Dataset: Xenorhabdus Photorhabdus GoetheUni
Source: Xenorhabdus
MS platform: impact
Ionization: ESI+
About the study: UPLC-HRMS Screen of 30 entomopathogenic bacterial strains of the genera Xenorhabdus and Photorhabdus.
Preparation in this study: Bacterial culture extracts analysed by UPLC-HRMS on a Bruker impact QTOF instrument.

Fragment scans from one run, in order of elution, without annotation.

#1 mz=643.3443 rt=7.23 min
    116.068 225
    129.100 440
    130.064 485
    131.067 137
    133.086 242
    159.092 1000
    164.092 107
    173.127 114
    183.115 161
    201.121 284
    213.160 106
    229.155 261
    231.168 111
    253.094 115
    257.195 100
    270.125 246
    294.122 106
    296.127 133
    312.136 398
    326.243 282
    329.184 117
    332.217 279
    367.138 290
    369.197 103
    395.172 257
    413.182 771
    431.190 226
    439.327 147
    494.242 98
    512.250 326
    530.256 198
    574.915 211
    575.408 167
    581.928 113
    582.422 117
    582.948 105

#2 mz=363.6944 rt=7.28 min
    129.068 187
    147.079 1000
    148.083 105
    155.069 155
    159.044 27
    195.062 22
    200.103 20
    215.106 62
    232.133 36
    233.119 25
    241.107 29
    250.143 42
    259.118 23
    281.099 50
    345.154 45
    355.180 32

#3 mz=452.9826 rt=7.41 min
    105.031 58
    116.069 68
    129.101 166
    151.085 240
    257.196 64
    310.271 88
    312.291 53
    326.245 59
    340.260 88
    432.305 53
    432.970 68
    437.984 48
    440.974 91
    442.971 53
    443.308 48
    446.309 183
    446.980 329
    447.314 315
    447.977 96
    448.314 62
    448.982 212
    449.313 107
    449.975 108
    450.299 73
    450.981 205
    451.315 176
    452.983 1000

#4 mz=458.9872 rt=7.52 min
    116.069 159
    129.100 265
    151.086 396
    249.090 225
    312.288 174
    370.288 179
    385.291 150
    441.972 321
    442.308 500
    442.978 270
    443.316 158
    446.307 214
    446.978 612
    447.316 445
    447.975 209
    448.313 378
    448.983 175
    450.981 264
    451.315 314
    451.981 232
    452.310 538
    452.984 396
    453.321 326
    454.971 171
    455.982 235
    456.248 180
    456.319 413
    456.983 1000
    457.317 663
    458.987 580

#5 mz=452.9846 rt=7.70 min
    116.069 34
    129.101 131
    210.148 112
    221.098 39
    249.090 42
    257.196 42
    326.243 233
    327.246 62
    432.969 35
    439.308 34
    441.311 35
    443.302 42
    446.309 77
    446.979 169
    447.313 127
    447.974 37
    448.980 152
    449.324 42
    450.238 143
    450.324 56
    450.663 49
    450.738 78
    450.977 112
    451.242 52
    451.311 94
    452.984 1000

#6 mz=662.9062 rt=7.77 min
    171.150 39
    187.108 51
    196.133 49
    199.144 76
    213.159 27
    225.123 113
    227.176 38
    243.134 75
    258.144 21
    312.228 1000
    313.231 235
    314.207 79
    314.234 25
    329.181 136
    342.202 267
    343.205 73
    405.201 30
    425.312 495
    426.315 158
    427.315 22
    441.270 22
    442.265 66
    455.285 159
    456.290 49
    538.395 156
    539.399 53
    555.350 24
    568.369 60
    569.374 28
    577.362 36
    656.397 32
    662.911 25

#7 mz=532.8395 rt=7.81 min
    102.067 149
    103.073 144
    116.069 147
    124.078 138
    129.101 293
    130.064 208
    131.087 236
    133.085 455
    142.085 163
    146.092 265
    177.111 383
    185.165 212
    213.157 215
    229.153 144
    257.198 227
    326.244 235
    413.183 178
    445.652 178
    446.985 267
    447.317 208
    447.978 406
    448.311 477
    448.985 140
    449.316 184
    452.314 263
    452.650 242
    452.980 191
    476.297 283
    483.813 144
    502.831 140
    509.336 187
    512.250 248
    518.201 164
    518.838 187
    523.832 181
    532.840 1000

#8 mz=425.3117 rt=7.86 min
    101.105 133
    105.032 213
    109.100 182
    114.090 121
    116.089 100
    120.079 166
    123.113 102
    126.053 221
    129.101 835
    130.064 1000
    131.069 121
    132.101 294
    142.086 106
    143.081 113
    151.087 128
    164.093 204
    170.060 668
    171.064 105
    174.130 104
    193.101 152
    195.150 101
    196.132 150
    222.164 83
    238.156 102
    278.111 91
    297.113 159
    304.124 89
    305.120 113
    312.228 135
    326.132 125
    326.248 108
    327.134 110
    338.054 88
    365.079 111
    398.191 88
    406.677 145

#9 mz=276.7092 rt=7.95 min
    114.090 583
    115.093 40
    120.079 71
    129.100 76
    131.118 21
    142.085 113
    150.128 1000
    154.122 28
    164.093 63
    164.127 61
    169.146 42
    182.117 119
    185.164 668
    186.169 90
    196.133 457
    197.137 52
    201.047 34
    213.160 604
    214.163 76
    220.168 107
    227.179 27
    241.155 27

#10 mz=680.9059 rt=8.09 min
    101.057 193
    102.066 276
    109.073 152
    124.080 108
    129.090 161
    129.104 127
    131.088 171
    133.084 1000
    147.102 126
    153.101 117
    168.106 211
    175.099 123
    177.112 485
    187.106 216
    190.120 225
    191.128 130
    206.134 108
    221.138 119
    246.147 110
    253.152 227
    261.150 123
    271.163 133
    327.250 230
    328.249 240
    329.183 191
    329.251 210
    342.198 121
    342.238 128
    344.181 346
    370.234 265
    469.302 292
    545.830 110
    677.965 711
    678.469 680
    678.972 824
    680.911 286

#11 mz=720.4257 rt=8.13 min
    109.074 28
    120.082 34
    124.079 37
    128.069 39
    130.086 28
    133.085 133
    154.088 25
    156.062 23
    159.091 151
    164.093 301
    165.099 53
    177.115 29
    200.102 44
    221.095 64
    249.091 68
    255.170 34
    279.135 28
    326.244 86
    340.258 36
    350.156 32
    388.167 54
    405.202 375
    406.206 137
    407.199 39
    449.240 75
    453.344 24
    491.196 30
    509.206 44
    510.210 26
    511.212 32
    527.219 53
    541.231 88
    559.244 278
    560.248 104
    718.416 83
    720.429 1000

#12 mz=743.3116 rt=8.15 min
    101.057 182
    102.066 277
    116.082 195
    124.082 263
    129.103 250
    131.068 153
    133.085 1000
    140.141 141
    146.093 161
    158.093 185
    160.114 144
    177.113 328
    191.128 212
    221.137 250
    244.127 236
    254.146 136
    284.196 168
    340.257 165
    397.285 275
    405.207 226
    473.283 148
    500.315 156
    510.360 173
    549.207 146
    555.401 153
    595.687 153
    604.835 141
    661.661 163
    661.869 195
    662.878 219
    698.954 136
    707.965 134
    739.955 163
    740.477 175
    740.983 144
    743.314 723

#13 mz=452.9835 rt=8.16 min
    129.101 114
    164.095 35
    193.101 51
    221.095 52
    249.092 27
    294.277 33
    310.273 55
    312.289 26
    324.292 26
    442.978 95
    443.312 44
    446.310 141
    446.980 195
    447.312 107
    447.651 52
    448.982 190
    449.315 84
    449.650 36
    449.986 26
    450.312 56
    450.653 25
    450.982 115
    451.314 76
    452.984 1000

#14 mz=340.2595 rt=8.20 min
    100.074 32
    100.110 1000
    101.114 46
    105.068 80
    114.090 102
    115.052 26
    122.094 21
    128.106 51
    129.101 142
    142.084 21
    157.137 147
    164.093 35
    182.118 21
    185.165 128
    196.133 65
    199.181 51
    210.149 104
    213.160 130
    221.098 21
    227.175 75
    235.180 50
    244.203 25
    257.196 35
    340.259 338

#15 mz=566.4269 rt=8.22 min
    100.110 521
    101.059 65
    101.113 83
    102.066 289
    103.072 84
    109.074 141
    114.091 65
    116.081 86
    124.080 232
    129.091 87
    131.069 69
    131.087 152
    133.085 674
    142.086 176
    146.093 172
    147.101 103
    151.084 62
    153.101 150
    168.107 109
    173.113 79
    175.096 59
    177.113 304
    185.164 109
    196.133 788
    197.134 154
    199.180 57
    210.148 111
    213.160 150
    227.176 108
    241.189 55
    255.168 80
    340.259 1000
    341.260 154
    453.343 258
    454.344 112
    566.429 470

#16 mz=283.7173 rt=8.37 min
    100.073 43
    100.110 1000
    101.111 87
    105.031 58
    105.068 149
    113.059 59
    114.090 203
    129.101 223
    131.960 57
    135.115 119
    141.128 45
    142.086 67
    147.112 51
    150.128 293
    151.134 54
    157.137 108
    164.094 61
    170.153 44
    185.164 122
    186.164 65
    192.979 43
    193.100 46
    196.130 59
    197.136 45
    199.178 81
    213.158 160
    213.892 45
    215.929 47
    220.143 48
    220.164 53
    224.207 50
    240.230 47
    241.155 47
    257.193 57
    263.892 46
    268.228 74

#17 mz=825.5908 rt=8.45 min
    109.073 44
    116.071 35
    124.079 64
    129.090 52
    130.062 42
    131.069 38
    131.087 42
    133.085 207
    140.067 147
    141.112 67
    142.084 61
    147.101 44
    175.115 38
    177.113 155
    185.166 64
    191.128 41
    196.132 129
    205.097 35
    213.161 84
    227.176 97
    302.151 74
    312.228 112
    313.232 62
    326.244 1000
    327.249 166
    340.258 73
    388.168 54
    425.314 55
    439.330 501
    440.334 120
    453.340 45
    552.413 280
    553.416 72
    665.499 120
    689.309 101
    690.310 46

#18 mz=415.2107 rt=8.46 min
    100.110 39
    105.032 144
    107.084 76
    114.091 47
    115.053 231
    116.055 56
    119.084 1000
    120.087 96
    129.102 218
    130.063 44
    132.102 78
    135.079 184
    142.085 52
    143.048 128
    149.022 199
    150.131 58
    164.094 39
    178.077 52
    193.101 254
    194.105 92
    196.133 46
    203.086 167
    205.101 93
    213.161 58
    220.168 64
    221.096 304
    222.101 46
    231.081 160
    232.085 44
    249.092 419
    250.096 129
    257.196 49
    267.120 40
    285.135 48
    326.243 38
    371.281 38

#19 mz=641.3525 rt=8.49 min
    101.058 26
    102.066 42
    109.074 22
    120.044 20
    124.079 35
    128.069 181
    129.100 32
    131.087 23
    133.085 93
    139.085 787
    140.089 63
    153.100 25
    156.065 110
    175.114 23
    177.112 39
    226.143 43
    232.132 25
    237.160 29
    250.145 48
    254.139 26
    405.202 1000
    406.206 217
    407.207 27
    503.275 717
    504.278 203
    505.281 44
    641.355 251

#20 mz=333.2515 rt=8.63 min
    114.090 259
    115.094 32
    129.100 68
    142.084 231
    150.129 207
    164.128 65
    185.165 119
    194.117 27
    196.133 331
    197.137 26
    199.179 20
    213.159 296
    214.162 25
    220.168 1000
    221.172 24
    227.174 30
    255.170 40
    257.195 27
    276.710 652
    277.209 172
    277.716 32
    320.215 37
    326.244 984
    327.248 230
    328.250 61
    333.252 30

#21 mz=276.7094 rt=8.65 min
    103.053 68
    114.091 21
    120.080 715
    121.084 52
    135.078 35
    144.079 39
    150.128 44
    164.093 1000
    165.095 75
    185.163 37
    213.160 31
    230.191 63
    242.174 49

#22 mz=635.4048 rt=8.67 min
    101.058 96
    102.065 277
    103.074 141
    109.073 221
    116.082 91
    117.089 128
    124.079 349
    129.090 171
    131.068 120
    131.087 266
    133.085 1000
    146.092 243
    147.100 127
    153.100 207
    168.106 105
    173.115 116
    175.113 126
    177.112 509
    190.121 160
    191.127 185
    197.127 128
    221.138 118
    232.128 156
    235.154 91
    246.144 290
    253.154 212
    267.171 135
    285.181 102
    298.174 84
    359.228 90
    370.233 383
    371.237 116
    384.250 303
    483.317 169
    497.333 140
    596.405 89

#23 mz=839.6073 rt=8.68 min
    100.110 28
    133.084 47
    142.084 49
    177.111 23
    185.164 35
    196.133 171
    199.181 35
    210.149 130
    213.160 134
    227.174 96
    228.175 25
    326.244 1000
    327.247 178
    340.259 570
    341.263 98
    439.327 394
    440.330 105
    453.343 404
    454.347 108
    552.411 81
    553.419 25
    566.427 240
    567.433 77
    568.433 30
    679.512 159
    680.512 54

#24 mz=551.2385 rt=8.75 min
    102.065 337
    103.073 118
    109.073 303
    112.085 261
    119.084 336
    124.080 588
    131.087 262
    133.084 1000
    134.087 157
    140.067 561
    141.112 833
    142.086 242
    146.094 166
    147.098 181
    153.102 128
    160.106 119
    175.114 141
    177.111 270
    185.164 123
    196.132 119
    214.086 227
    220.166 216
    227.176 124
    235.180 248
    250.143 131
    274.107 299
    276.709 353
    312.227 122
    326.243 135
    333.253 389
    333.753 112
    439.329 155
    456.234 126
    547.241 453
    548.244 333
    551.240 335

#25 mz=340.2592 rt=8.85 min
    100.110 900
    101.114 62
    105.032 32
    114.089 228
    115.052 44
    115.086 30
    129.102 125
    142.085 200
    150.128 47
    156.100 90
    157.137 203
    171.132 39
    185.163 120
    187.039 46
    190.158 113
    191.085 36
    193.101 35
    196.134 156
    199.181 69
    203.086 57
    210.149 119
    213.160 135
    219.080 90
    220.168 30
    227.175 1000
    245.097 44
    247.077 30
    255.172 38
    257.197 42
    265.085 154
    283.718 548
    284.219 167
    293.080 66
    325.106 31
    326.244 140
    340.260 849

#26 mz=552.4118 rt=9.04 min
    101.058 188
    102.065 412
    103.073 176
    109.074 253
    117.092 103
    124.079 347
    127.073 63
    129.098 99
    131.087 314
    133.085 1000
    138.096 143
    142.085 126
    144.077 71
    145.103 66
    146.093 106
    147.100 214
    151.086 82
    153.101 198
    160.108 102
    173.098 99
    177.112 295
    182.123 115
    185.164 72
    191.126 88
    193.110 68
    196.134 303
    213.160 91
    221.139 69
    235.152 85
    276.710 83
    326.244 524
    327.245 72
    340.261 76
    439.326 141
    525.322 72
    552.412 221

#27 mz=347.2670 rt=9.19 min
    100.110 1000
    101.112 106
    114.091 103
    128.104 69
    129.100 91
    135.116 63
    142.085 188
    147.114 57
    157.136 136
    181.104 59
    185.164 83
    196.133 129
    198.148 127
    210.149 182
    210.171 65
    220.112 59
    220.170 54
    226.144 134
    227.176 644
    228.178 99
    234.182 108
    236.185 54
    244.124 52
    283.718 95
    290.723 276
    291.228 359
    291.727 135
    304.223 55
    326.243 395
    327.252 60
    329.220 60
    340.258 742
    341.260 68
    343.378 220
    344.373 78
    347.271 108

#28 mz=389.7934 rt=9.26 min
    95.082 39
    100.111 28
    106.049 41
    107.965 28
    114.089 200
    142.086 406
    143.088 54
    149.023 59
    150.129 59
    151.949 26
    185.165 232
    193.102 29
    196.132 224
    212.152 40
    213.159 209
    214.164 32
    220.168 915
    227.177 114
    235.110 31
    255.169 102
    269.702 27
    270.198 29
    276.710 1000
    277.212 396
    299.178 30
    303.100 27
    326.243 740
    327.248 97
    333.253 757
    333.754 368
    334.252 151
    334.765 49
    340.258 85
    376.927 29
    378.789 28
    389.793 312

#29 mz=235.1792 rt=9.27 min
    103.054 24
    105.032 56
    115.053 137
    127.053 46
    128.060 22
    143.048 20
    155.059 36
    165.069 90
    178.077 25
    189.069 66
    190.077 88
    191.085 818
    192.093 354
    193.097 47
    201.069 45
    202.078 1000
    203.084 720
    204.091 236
    205.063 33
    205.099 69
    218.071 29
    219.080 269
    220.088 792
    221.091 125
    231.080 35
    232.082 21

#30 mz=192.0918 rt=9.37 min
    115.054 62
    116.055 18
    139.053 19
    152.061 97
    165.070 391
    166.074 39
    176.061 29
    178.078 44
    189.070 813
    190.077 383
    192.092 1000

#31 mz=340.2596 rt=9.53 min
    95.084 416
    96.079 89
    97.098 169
    100.110 109
    101.114 111
    105.068 99
    109.103 140
    114.089 118
    119.084 117
    120.986 93
    123.103 89
    129.100 250
    132.101 1000
    137.093 105
    143.062 95
    147.113 155
    150.130 103
    190.156 136
    191.165 91
    192.093 91
    193.159 204
    203.071 105
    204.089 126
    205.096 95
    211.138 109
    220.089 691
    221.093 402
    227.172 97
    231.081 101
    232.082 118
    235.112 204
    236.108 138
    278.245 95
    304.218 105
    324.251 107
    326.243 107

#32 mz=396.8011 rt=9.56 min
    100.111 269
    114.090 239
    133.078 41
    142.084 383
    147.117 52
    185.166 149
    196.134 96
    210.151 65
    211.154 55
    213.160 248
    214.164 56
    220.167 635
    227.174 122
    255.169 71
    263.111 41
    268.895 42
    269.185 77
    276.710 754
    277.213 95
    283.716 106
    284.218 65
    326.244 467
    327.244 150
    328.248 43
    331.189 61
    331.265 53
    333.252 153
    333.752 93
    340.260 1000
    340.760 250
    341.263 81
    342.974 43
    349.271 50
    357.146 67
    376.783 42
    396.801 209

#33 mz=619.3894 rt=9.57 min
    102.066 82
    129.100 239
    130.104 47
    133.084 230
    143.117 56
    147.100 63
    153.101 47
    157.097 52
    177.112 48
    186.150 156
    191.126 56
    196.133 122
    214.144 397
    232.130 214
    253.154 426
    254.158 83
    270.182 57
    271.167 152
    272.169 56
    285.181 49
    324.227 67
    342.238 422
    343.241 68
    345.212 125
    370.233 1000
    371.238 213
    458.297 52
    483.317 522
    484.319 136
    512.822 170
    513.329 103
    559.345 58
    596.401 115
    610.390 95
    610.890 84
    619.394 110

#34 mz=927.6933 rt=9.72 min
    100.110 345
    142.085 36
    185.165 34
    196.132 46
    199.180 35
    210.149 155
    211.152 38
    213.159 123
    224.165 29
    227.174 61
    241.191 27
    326.243 217
    327.247 58
    340.260 1000
    341.262 165
    342.264 22
    354.275 237
    355.279 74
    453.343 353
    454.348 97
    467.359 233
    468.362 63
    580.442 230
    581.447 111
    582.443 25
    693.526 89
    694.528 36
    806.609 27
    807.614 22

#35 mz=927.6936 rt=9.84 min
    100.110 191
    142.085 46
    185.164 47
    196.133 115
    199.179 23
    210.148 131
    211.150 29
    213.159 138
    227.175 80
    241.192 27
    326.243 804
    327.247 140
    328.251 20
    340.259 1000
    341.262 191
    354.275 58
    355.277 24
    439.328 294
    440.330 81
    453.343 495
    454.346 145
    455.349 21
    467.359 45
    566.427 308
    567.430 100
    568.431 22
    574.396 27
    580.443 35
    679.513 65
    693.529 101
    694.527 35
    806.610 53
    807.612 25

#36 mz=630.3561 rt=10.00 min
    109.074 277
    109.097 227
    124.080 335
    129.089 335
    129.103 250
    133.085 265
    161.092 200
    162.108 185
    191.125 227
    194.115 188
    196.134 1000
    203.116 219
    212.110 219
    231.139 219
    253.155 231
    256.157 181
    261.152 188
    267.171 923
    268.170 181
    280.168 196
    285.180 512
    286.121 273
    328.222 215
    354.265 212
    383.165 185
    384.251 431
    400.249 200
    404.181 192
    497.335 238
    501.967 296
    516.330 242
    541.375 185
    591.429 235
    619.431 181
    624.398 208
    630.349 412

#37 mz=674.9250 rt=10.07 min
    143.117 127
    171.113 70
    186.149 38
    187.108 37
    196.133 135
    214.143 150
    258.145 43
    267.170 836
    268.174 147
    284.200 42
    285.181 415
    286.184 81
    326.243 62
    329.183 94
    356.254 353
    357.257 64
    370.233 49
    384.249 1000
    385.253 238
    386.257 42
    442.268 63
    483.311 63
    497.333 553
    498.337 156
    499.336 32
    532.841 59
    533.342 43
    554.361 34
    555.349 40
    568.358 193
    568.862 138
    569.359 46
    610.419 77
    665.920 61
    666.428 35
    674.930 130

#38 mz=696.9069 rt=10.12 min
    133.084 38
    138.095 20
    143.119 56
    171.114 27
    186.148 53
    187.109 23
    196.133 147
    214.141 54
    215.149 28
    267.170 272
    268.174 52
    285.180 156
    338.667 30
    356.256 57
    384.249 201
    385.251 37
    494.292 27
    497.329 48
    498.334 38
    543.830 20
    544.334 28
    579.356 34
    579.850 26
    661.397 20
    672.929 24
    674.899 47
    676.391 32
    676.916 36
    677.416 28
    679.368 21
    685.916 45
    693.901 329
    694.403 278
    694.898 146
    695.398 37
    696.910 1000

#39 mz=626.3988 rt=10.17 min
    143.118 160
    164.095 56
    186.148 175
    187.141 45
    196.132 113
    206.073 47
    214.145 148
    232.130 216
    267.170 936
    268.173 101
    285.180 490
    286.181 98
    303.098 49
    345.214 152
    349.140 452
    356.254 474
    357.257 93
    369.284 47
    384.249 1000
    385.255 217
    411.265 45
    461.300 88
    462.309 61
    463.289 58
    497.333 406
    498.333 98
    506.336 46
    519.834 289
    520.336 194
    520.835 52
    559.351 98
    611.420 52
    617.396 70
    617.898 60
    624.369 122
    626.398 273

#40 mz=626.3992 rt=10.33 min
    143.116 116
    171.113 77
    186.149 83
    187.145 34
    196.132 141
    214.142 85
    215.147 43
    232.130 123
    239.175 35
    267.170 803
    268.175 63
    285.180 459
    286.184 67
    298.180 33
    345.212 55
    356.254 266
    357.257 94
    371.162 69
    384.249 1000
    385.255 161
    484.317 51
    497.333 413
    498.334 135
    499.337 47
    505.838 34
    506.335 30
    519.831 244
    520.334 133
    520.835 37
    569.861 30
    610.420 75
    617.387 43
    617.902 40
    622.398 63
    624.372 66
    626.405 60
